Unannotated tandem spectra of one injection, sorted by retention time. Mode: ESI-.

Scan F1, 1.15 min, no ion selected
abundant [25-100%]: 354.8 360.3 368.6 378.2 384.4 403.7 427.2 585.5.

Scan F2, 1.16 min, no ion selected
abundant [25-100%]: 339.2 358.9 398.9 424.6 467.8 593.8. less abundant [5-25%]: 418.3.

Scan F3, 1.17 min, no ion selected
abundant [25-100%]: 331.0 359.5 378.9 403.2 693.4 807.0. less abundant [5-25%]: 423.5 491.2 631.5.

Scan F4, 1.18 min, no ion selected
abundant [25-100%]: 359.1 442.8 450.8 529.5 671.8. less abundant [5-25%]: 302.5 321.7 370.6 383.7 405.4.

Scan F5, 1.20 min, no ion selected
abundant [25-100%]: 302.2 320.7 339.0 358.7 401.5 519.7 543.9. less abundant [5-25%]: 427.5.

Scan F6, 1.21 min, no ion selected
abundant [25-100%]: 301.1 359.3. less abundant [5-25%]: 338.6 401.8 462.6 606.7.

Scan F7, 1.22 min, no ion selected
abundant [25-100%]: 300.5 320.5 396.0 489.2 533.2 628.2. less abundant [5-25%]: 358.5.

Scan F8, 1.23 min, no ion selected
abundant [25-100%]: 319.1 359.1 379.0 551.0. less abundant [5-25%]: 302.9 314.0 387.4 533.8.

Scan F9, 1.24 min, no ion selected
abundant [25-100%]: 302.8 322.8 359.0 383.7 427.8.

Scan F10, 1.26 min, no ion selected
abundant [25-100%]: 320.0 341.3 533.5. less abundant [5-25%]: 314.2 358.8 468.8 492.4.

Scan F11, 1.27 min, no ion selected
abundant [25-100%]: 301.1 314.6 362.4 381.0 398.0 402.0.

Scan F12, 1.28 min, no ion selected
abundant [25-100%]: 315.7 342.0 359.3 462.8. less abundant [5-25%]: 364.5 456.5.

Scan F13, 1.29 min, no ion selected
abundant [25-100%]: 303.2 323.0 358.7 449.2 470.0. less abundant [5-25%]: 387.1 406.6 492.2.

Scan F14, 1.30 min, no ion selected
abundant [25-100%]: 371.2 389.4 408.6 420.9 428.6 457.8 466.0 506.4. less abundant [5-25%]: 548.5.

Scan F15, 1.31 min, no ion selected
abundant [25-100%]: 336.5 359.1.

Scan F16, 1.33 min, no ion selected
abundant [25-100%]: 326.0 391.4. less abundant [5-25%]: 314.5.

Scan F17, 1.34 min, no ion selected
abundant [25-100%]: 317.4 403.1. less abundant [5-25%]: 323.5 698.5.

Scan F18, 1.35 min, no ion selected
abundant [25-100%]: 301.2 343.7 358.9 531.5. less abundant [5-25%]: 407.8 426.0 441.6 452.0 514.6.

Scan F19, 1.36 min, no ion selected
abundant [25-100%]: 301.6 358.3 404.9. less abundant [5-25%]: 320.5 342.0 533.6 589.2.

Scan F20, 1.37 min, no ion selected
abundant [25-100%]: 315.0 341.7 358.9 532.6. less abundant [5-25%]: 301.7 423.7.

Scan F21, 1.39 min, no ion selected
abundant [25-100%]: 359.0 375.6 489.0. less abundant [5-25%]: 338.6 380.0 532.4 602.8 830.0.

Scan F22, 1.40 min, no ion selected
abundant [25-100%]: 318.2 342.2 359.3 386.8 422.4 443.2.

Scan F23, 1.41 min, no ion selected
abundant [25-100%]: 342.0 358.5 363.5 642.0. less abundant [5-25%]: 372.2 417.4.

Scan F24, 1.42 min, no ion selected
abundant [25-100%]: 326.0 341.6 359.4 386.0 407.0. less abundant [5-25%]: 398.3.

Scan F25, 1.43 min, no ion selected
abundant [25-100%]: 321.4 359.0 375.0 387.6 399.0 403.0 406.4 418.7 481.0. less abundant [5-25%]: 512.3 739.7.

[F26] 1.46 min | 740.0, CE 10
abundant [25-100%]: 507.0 575.9 685.9 739.9. less abundant [5-25%]: 316.0 380.9 390.1 429.9 619.9 660.0 679.8 700.1 740.1. low abundance [0-5%]: 313.0 328.9 527.9 534.0 577.8.

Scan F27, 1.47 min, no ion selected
abundant [25-100%]: 334.8 382.0 386.0 441.2 531.9.

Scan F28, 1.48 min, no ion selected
abundant [25-100%]: 314.8 320.5 362.8 381.7. less abundant [5-25%]: 302.8 340.5 404.0.

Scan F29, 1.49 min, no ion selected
abundant [25-100%]: 306.0 315.2 321.5 334.8 340.0. less abundant [5-25%]: 358.5 422.0.

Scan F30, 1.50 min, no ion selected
abundant [25-100%]: 358.9 381.4 427.0 531.4 645.8.

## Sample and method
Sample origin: Mus musculus
MS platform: ABI Sciex 5500 QTrap
Method: precursor scan 255, negative mode, C18
Time: embryonic day 18.5
Material: embryonic eye lens
Genotype: Gpx4 knockout
Sample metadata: chromatography: Reversed phase; Thermo Accucore C18 (100 x 4.6mm, 2um); sample source: Eye lens tissue
Title: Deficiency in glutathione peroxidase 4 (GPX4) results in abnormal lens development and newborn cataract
